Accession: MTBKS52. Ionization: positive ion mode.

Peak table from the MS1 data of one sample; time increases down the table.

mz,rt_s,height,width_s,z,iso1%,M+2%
167.992,916,2.7e1,13,-,-,-
186.989,917,7.8e1,4,-,-,-
101.073,917,6.9e1,27,-,-,-
661.645,917,4.1e1,6,-,-,-
103.954,917,1.8e1,3,-,-,-
574.542,917,8.9e1,7,-,-,-
145.957,917,5.5e1,5,-,-,-
146.987,917,4.0e1,5,-,-,-
665.669,917,3.3e1,5,-,-,-
700.663,917,2.9e1,5,-,-,-
653.674,917,2.7e1,4,-,-,-
580.582,918,1.1e2,9,-,-,-
674.654,918,5.9e1,7,-,-,-
684.620,918,2.4e1,3,-,-,-
540.553,918,1.0e2,5,-,-,-
688.682,918,4.7e1,5,-,-,-
927.251,918,1.8e1,3,-,-,-
520.498,919,8.4e1,5,-,-,-
537.527,919,6.2e1,4,-,-,-
694.700,919,2.7e1,5,-,-,-
523.507,919,5.2e1,9,-,-,-
698.676,919,2.9e1,7,-,-,-
705.712,919,2.8e1,5,-,-,-
646.627,920,7.0e1,5,-,-,-
506.477,920,6.8e1,6,-,-,-
607.593,920,5.8e1,5,-,-,-
452.429,920,3.1e1,5,-,-,-
140.999,920,1.1e2,10,-,-,-
616.591,920,8.4e1,6,-,-,-
650.660,920,7.6e1,11,-,-,-
551.534,920,6.8e1,10,-,-,-
480.451,920,5.1e1,3,-,-,-
649.652,920,4.2e1,6,-,-,-
100.961,920,2.5e1,5,-,-,-
493.473,920,2.5e1,3,-,-,-
102.506,920,1.2e1,4,-,-,-
662.659,921,6.6e1,5,-,-,-
535.515,921,6.4e1,4,-,-,-
600.543,921,6.2e1,4,-,-,-
590.562,921,1.1e2,6,-,-,-
572.526,921,5.6e1,3,-,-,-
243.892,921,5.5e1,4,-,-,-
587.539,921,3.3e1,6,-,-,-
530.478,921,2.8e1,6,-,-,-
113.524,921,1.6e1,5,-,-,-
522.511,922,1.1e2,5,-,-,-
567.566,922,6.2e1,8,-,-,-
549.529,922,5.7e1,7,-,-,-
165.995,922,5.4e1,5,-,-,-
101.011,922,3.8e1,31,-,-,-
677.656,922,3.4e1,5,-,-,-
110.019,922,3.4e1,5,-,-,-
574.534,922,1.0e2,5,-,-,-
690.693,922,6.2e1,7,-,-,-
547.523,922,4.4e1,4,-,-,-
369.289,922,3.0e1,6,-,-,-
499.513,922,2.6e1,4,-,-,-
616.586,923,1.0e2,14,-,-,-
582.588,923,7.9e1,5,-,-,-
610.643,923,7.1e1,3,-,-,-
589.573,923,5.1e1,3,-,-,-
527.549,923,4.2e1,8,-,-,-
671.615,923,3.0e1,5,-,-,-
730.735,923,2.1e1,5,-,-,-
546.513,923,8.9e1,7,-,-,-
537.518,923,5.7e1,4,-,-,-
689.675,923,2.8e1,5,-,-,-
143.962,924,1.1e2,5,-,-,-
620.623,924,1.1e2,3,-,-,-
504.476,924,3.6e1,7,-,-,-
640.643,924,3.5e1,4,-,-,-
702.655,924,2.7e1,6,-,-,-
136.023,924,1.8e1,9,-,-,-
528.615,924,1.4e1,5,-,-,-
334.315,924,9.8e1,4,-,-,-
652.661,924,6.1e1,7,-,-,-
676.672,924,5.7e1,4,-,-,-
633.621,924,5.4e1,7,-,-,-
492.457,924,4.5e1,10,-,-,-
673.646,924,3.0e1,6,-,-,-
662.672,925,8.0e1,10,-,-,-
672.662,925,5.9e1,6,-,-,-
631.597,925,3.9e1,5,-,-,-
568.576,925,1.1e2,7,-,-,-
520.499,925,8.2e1,7,-,-,-
685.662,925,2.2e1,6,-,-,-
102.083,925,1.4e1,8,-,-,-
646.635,926,1.0e2,9,-,-,-
660.648,926,7.6e1,16,-,-,-
556.576,926,5.4e1,4,-,-,-
480.465,926,4.3e1,6,-,-,-
526.536,926,1.1e2,14,-,-,-
508.492,926,1.0e2,13,-,-,-
223.997,926,7.6e1,8,-,-,-
186.985,926,7.0e1,5,-,-,-
561.524,926,5.4e1,4,-,-,-
539.206,926,4.2e1,3,-,-,-
427.308,926,3.5e1,4,-,-,-
724.673,926,2.1e1,4,-,-,-
574.538,927,1.1e2,6,-,-,-
144.987,927,8.1e1,8,-,-,-
110.022,927,3.3e1,4,-,-,-
712.671,927,2.7e1,3,-,-,-
484.493,927,6.1e1,4,-,-,-
656.615,927,4.2e1,4,-,-,-
103.956,927,2.0e1,7,-,-,-
510.507,928,1.1e2,19,-,-,-
182.970,928,9.8e1,10,-,-,-
577.549,928,6.0e1,9,-,-,-
651.660,928,5.4e1,13,-,-,-
688.689,928,4.9e1,5,-,-,-
615.561,928,3.0e1,3,-,-,-
636.654,929,9.6e1,4,-,-,-
602.575,929,9.2e1,13,-,-,-
551.544,929,8.0e1,10,-,-,-
567.576,929,6.7e1,10,-,-,-
686.661,929,6.0e1,11,-,-,-
601.564,929,4.5e1,2,-,-,-
645.629,929,4.4e1,5,-,-,-
101.509,929,3.9e1,10,-,-,-
138.981,929,2.9e1,3,-,-,-
114.016,929,2.6e1,20,-,-,-
182.966,929,9.7e1,21,-,-,-
334.325,929,6.2e1,4,-,-,-
704.690,929,4.3e1,5,-,-,-
226.960,929,2.3e1,6,-,-,-
469.478,929,1.7e1,4,-,-,-
560.519,930,1.0e2,10,-,-,-
506.269,930,6.8e1,6,-,-,-
514.530,930,4.1e1,5,-,-,-
655.592,930,2.7e1,5,-,-,-
632.620,930,1.1e2,15,-,-,-
596.614,930,9.8e1,8,-,-,-
579.577,930,8.0e1,8,-,-,-
532.486,930,7.9e1,6,-,-,-
660.655,930,7.5e1,4,-,-,-
593.584,930,6.9e1,6,-,-,-
142.994,930,4.2e1,6,-,-,-
338.346,930,3.8e1,3,-,-,-
712.690,930,3.1e1,3,-,-,-
572.528,931,7.3e1,4,-,-,-
511.493,931,5.6e1,6,-,-,-
146.982,931,3.8e1,11,-,-,-
167.995,931,1.6e1,5,-,-,-
692.731,931,4.2e1,8,-,-,-
729.721,931,1.9e1,4,-,-,-
534.509,932,1.1e2,6,1,45,-
574.549,932,1.1e2,4,-,-,-
140.999,932,1.1e2,10,-,-,-
539.540,932,8.3e1,15,-,-,-
649.641,932,6.0e1,10,-,-,-
509.498,932,3.9e1,4,-,-,-
713.637,932,1.4e1,4,-,-,-
577.561,932,7.9e1,5,-,-,-
586.550,932,6.7e1,4,-,-,-
688.678,932,5.8e1,8,-,-,-
684.651,932,3.7e1,5,-,-,-
422.357,932,2.1e1,5,-,-,-
744.740,932,2.1e1,7,-,-,-
399.321,932,1.9e1,3,-,-,-
546.510,933,8.1e1,8,-,-,-
662.667,933,8.0e1,4,-,-,-
494.476,933,6.4e1,10,-,-,-
609.621,933,5.7e1,5,-,-,-
654.648,933,4.9e1,6,-,-,-
539.205,933,3.6e1,4,-,-,-
682.641,933,3.4e1,5,-,-,-
687.679,933,3.3e1,6,-,-,-
634.628,933,1.0e2,7,1,62,-
633.629,933,5.4e1,6,-,-,-
527.242,934,9.9e1,8,-,-,-
560.529,934,9.0e1,5,-,-,-
638.666,934,8.5e1,4,-,-,-
616.590,934,8.3e1,5,-,-,-
447.260,934,7.5e1,7,-,-,-
537.530,934,7.3e1,7,-,-,-
623.624,934,5.7e1,3,-,-,-
533.482,934,2.9e1,4,-,-,-
117.960,934,1.5e1,4,-,-,-
660.642,934,9.1e1,8,-,-,-
223.994,934,6.5e1,9,-,-,-
642.592,934,6.1e1,9,-,-,-
142.993,934,2.9e1,3,-,-,-
648.659,935,1.0e2,5,-,-,-
664.670,935,8.1e1,7,-,-,-
591.571,935,7.6e1,8,-,-,-
186.993,935,5.2e1,4,-,-,-
138.983,935,2.9e1,4,-,-,-
605.592,935,6.4e1,4,-,-,-
478.443,935,3.6e1,4,-,-,-
530.475,935,2.9e1,7,-,-,-
520.499,936,9.3e1,8,-,-,-
534.503,936,8.9e1,3,-,-,-
112.521,936,7.3e1,13,-,-,-
680.679,936,5.7e1,6,-,-,-
671.629,936,2.9e1,5,-,-,-
758.767,936,1.7e1,6,-,-,-
125.971,936,1.3e1,4,-,-,-
636.648,936,1.1e2,7,-,-,-
512.514,936,7.8e1,3,-,-,-
